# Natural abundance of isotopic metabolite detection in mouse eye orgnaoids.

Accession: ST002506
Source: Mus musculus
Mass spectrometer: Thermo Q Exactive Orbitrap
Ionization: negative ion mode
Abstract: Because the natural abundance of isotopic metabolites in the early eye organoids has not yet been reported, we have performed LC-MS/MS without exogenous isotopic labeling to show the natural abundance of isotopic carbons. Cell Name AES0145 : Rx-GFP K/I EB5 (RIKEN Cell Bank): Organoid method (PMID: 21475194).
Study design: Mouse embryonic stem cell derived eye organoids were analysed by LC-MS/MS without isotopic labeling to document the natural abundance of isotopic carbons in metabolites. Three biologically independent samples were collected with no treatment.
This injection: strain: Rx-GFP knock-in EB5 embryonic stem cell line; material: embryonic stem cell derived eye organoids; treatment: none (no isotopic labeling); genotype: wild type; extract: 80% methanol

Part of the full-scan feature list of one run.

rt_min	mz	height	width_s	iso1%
9.87	118.036	1.2e5	16	-
9.87	570.996	1.2e5	13	-
9.87	176.057	1.0e5	19	-
9.87	126.020	7.8e4	8	-
9.87	148.080	7.4e4	11	-
9.87	276.061	6.7e4	10	-
9.87	500.046	5.8e4	8	-
9.90	191.984	6.0e5	16	-
9.90	432.080	5.1e5	11	-
9.90	193.981	2.3e5	15	-
9.90	249.048	2.0e5	13	-
9.90	72.009	1.9e5	18	-
9.90	260.062	1.8e5	18	-
9.90	202.012	1.1e5	15	-
9.90	403.054	9.5e4	11	-
9.90	273.086	8.7e4	18	-
9.90	82.030	7.9e4	15	-
9.90	417.078	6.9e4	8	-
9.93	118.055	7.3e5	19	10
9.93	118.047	5.1e5	13	-
9.93	118.085	4.0e5	11	-
9.93	118.186	2.1e5	15	-
9.93	118.015	1.8e5	18	-
9.93	118.058	1.5e5	18	-
9.93	117.915	1.3e5	16	-
9.93	304.135	1.0e5	26	-
9.93	92.128	7.2e4	11	-
9.93	116.203	7.0e4	15	-
9.96	89.035	2.2e5	13	-
9.96	553.021	2.2e5	8	-
9.96	88.937	2.1e5	18	-
9.96	514.082	1.9e5	10	-
9.96	88.044	1.2e5	13	-
9.96	118.059	1.1e5	24	-
9.96	591.963	1.0e5	10	-
9.96	237.109	1.0e5	16	-
9.96	132.076	8.3e4	15	-
9.96	651.002	7.1e4	8	-
9.98	396.008	6.7e5	10	-
9.98	357.068	6.3e5	10	-
9.98	118.054	6.0e5	19	12
9.98	455.045	4.3e5	8	-
9.98	416.106	3.3e5	8	-
9.98	493.985	3.0e5	11	-
9.98	434.949	2.5e5	10	-
9.98	231.039	1.9e5	8	-
9.98	130.127	1.7e5	24	-
9.98	338.969	1.2e5	11	-
9.98	596.086	1.1e5	6	-
9.98	200.042	1.0e5	16	-
9.98	495.983	6.0e4	10	-
9.98	88.019	5.9e4	8	-
10.01	336.971	8.7e5	10	-
10.01	176.010	7.2e5	11	-
10.01	478.011	5.1e5	8	-
10.01	298.114	4.9e5	15	-
10.01	229.080	4.7e5	11	-
10.01	89.035	3.7e5	10	-
10.01	130.082	3.5e5	42	-
10.01	178.007	2.7e5	8	-
10.01	537.048	2.5e5	8	-
10.01	172.002	2.1e5	13	-
10.01	261.053	1.9e5	28	-
10.01	575.989	1.6e5	6	-
10.01	287.101	1.4e5	18	-
10.01	130.069	1.2e5	32	-
10.01	129.931	6.6e4	15	-
10.01	87.028	4.3e4	13	-
10.04	341.095	9.2e5	11	-
10.04	418.974	7.5e5	10	-
10.04	89.003	6.9e5	10	-
10.04	439.071	5.6e5	8	-
10.04	500.977	4.3e5	18	-
10.04	521.074	4.0e5	8	-
10.04	560.016	3.9e5	6	-
10.04	642.020	2.2e5	8	-
10.04	190.016	2.1e5	8	-
10.04	603.078	2.1e5	6	-
10.04	233.075	1.9e5	18	-
10.04	400.132	1.8e5	8	-
10.04	147.030	1.5e5	15	-
10.04	619.054	1.5e5	6	-
10.04	152.002	1.4e5	10	-
10.04	231.062	1.2e5	8	-
10.04	187.034	1.1e5	18	-
10.04	269.004	1.1e5	11	-
10.04	257.112	8.9e4	15	-
10.04	95.026	6.3e4	16	-
10.04	186.114	5.7e4	16	-
10.06	544.039	7.8e5	15	-
10.06	423.097	7.1e5	11	-
10.06	140.973	5.3e5	8	-
10.06	505.100	3.5e5	10	-
10.06	322.000	3.1e5	26	-
10.06	200.062	3.1e5	10	-
10.06	394.071	1.8e5	19	-
10.06	195.051	1.8e5	15	-
10.06	252.046	1.6e5	37	-
10.06	477.048	1.1e5	10	-
10.06	342.066	1.1e5	6	-
10.06	360.029	9.7e4	6	-
10.06	269.212	9.2e4	32	-
10.06	199.979	9.0e4	10	-
10.06	116.077	8.7e4	6	-
10.06	123.056	7.8e4	31	-
10.06	106.070	5.3e4	23	-
10.09	312.068	2.6e5	11	-
10.09	351.008	2.1e5	21	-
10.09	669.108	1.2e5	10	-
10.12	626.046	4.3e5	16	24
10.12	708.050	3.6e5	13	23
10.12	587.104	2.6e5	11	-
10.12	433.011	1.9e5	26	-
10.12	278.026	1.7e5	13	-
10.12	476.074	1.2e5	16	-
10.12	117.069	1.1e5	58	-
10.12	90.031	1.1e5	19	-
10.14	322.995	2.2e5	24	-
10.14	106.041	1.9e5	8	-
10.14	173.032	1.2e5	102	-
10.17	692.077	5.6e5	16	23
10.17	774.082	3.7e5	13	-
10.17	500.014	3.2e5	21	-
10.17	790.054	2.3e5	15	-
10.17	746.026	2.0e5	21	-
10.17	140.998	1.9e5	10	-
10.17	379.071	1.7e5	18	-
10.17	76.031	1.4e5	29	-
10.17	625.083	1.1e5	15	-
10.17	707.087	9.7e4	10	-
10.17	210.038	7.9e4	21	-
10.17	201.052	7.1e4	15	-
10.17	444.084	6.7e4	11	-
10.17	284.030	6.3e4	21	-
10.17	171.077	5.8e4	23	-
10.20	215.065	8.2e5	18	-
10.20	664.985	3.2e5	19	-
10.20	650.016	3.1e5	19	66
10.20	281.108	2.4e5	10	-
10.20	746.991	2.4e5	16	-
10.20	543.077	2.0e5	11	-
10.20	461.074	1.9e5	15	-
10.20	305.079	1.9e5	15	-
10.20	75.028	1.8e5	47	-
10.20	334.050	1.8e5	16	-
10.20	305.041	1.6e5	13	-
10.20	297.068	1.4e5	15	-
10.20	416.053	1.3e5	15	-
10.20	828.993	1.2e5	18	-
10.20	856.085	1.2e5	13	-
10.20	814.023	1.1e5	13	-
10.20	828.031	1.1e5	11	-
10.20	233.155	6.8e4	13	-
10.22	202.016	3.7e5	32	-
10.22	582.982	3.5e5	23	-
10.22	141.008	3.5e5	19	-
10.22	664.022	2.7e5	19	-
10.22	403.040	2.1e5	23	-
10.22	344.033	1.2e5	19	-
10.22	526.987	1.2e5	11	-
10.22	141.032	1.1e5	18	-
10.22	278.062	1.0e5	10	-
10.22	649.053	1.0e5	23	-
10.22	679.026	7.4e4	15	-
10.22	140.993	7.1e4	15	-
10.22	498.056	6.6e4	8	-
10.25	140.971	7.7e5	15	-
10.25	141.005	1.8e5	21	-
10.25	305.009	1.7e5	24	-
10.25	211.059	1.4e5	34	-
10.25	209.054	1.2e5	19	-
10.25	141.031	1.1e5	23	-
10.25	169.012	9.4e4	18	-
10.25	155.083	8.9e4	36	-
10.25	121.032	7.0e4	28	-
10.28	141.009	6.7e5	16	-
10.28	201.038	4.7e5	50	-
10.28	291.007	3.7e5	67	-
10.28	280.978	3.1e5	62	-
10.28	582.018	2.6e5	19	-
10.28	141.037	2.6e5	21	-
10.28	142.022	2.5e5	47	-
10.28	308.072	2.1e5	28	-
10.28	254.034	1.6e5	31	-
10.28	204.048	1.4e5	31	-
10.28	656.999	1.2e5	15	-
10.28	492.064	1.2e5	15	-
10.28	282.975	1.1e5	21	-
10.28	738.063	1.0e5	10	-
10.28	150.056	8.6e4	24	-
10.28	440.073	8.4e4	10	-
10.28	364.979	8.0e4	16	-
10.28	222.930	6.7e4	10	-
10.31	566.045	7.9e5	23	-
10.31	89.047	7.7e5	10	-
10.31	118.969	5.8e5	155	-
10.31	730.053	4.1e5	19	23
10.31	492.049	3.2e5	18	-
10.31	130.083	2.9e5	49	-
10.31	146.983	2.2e5	26	-
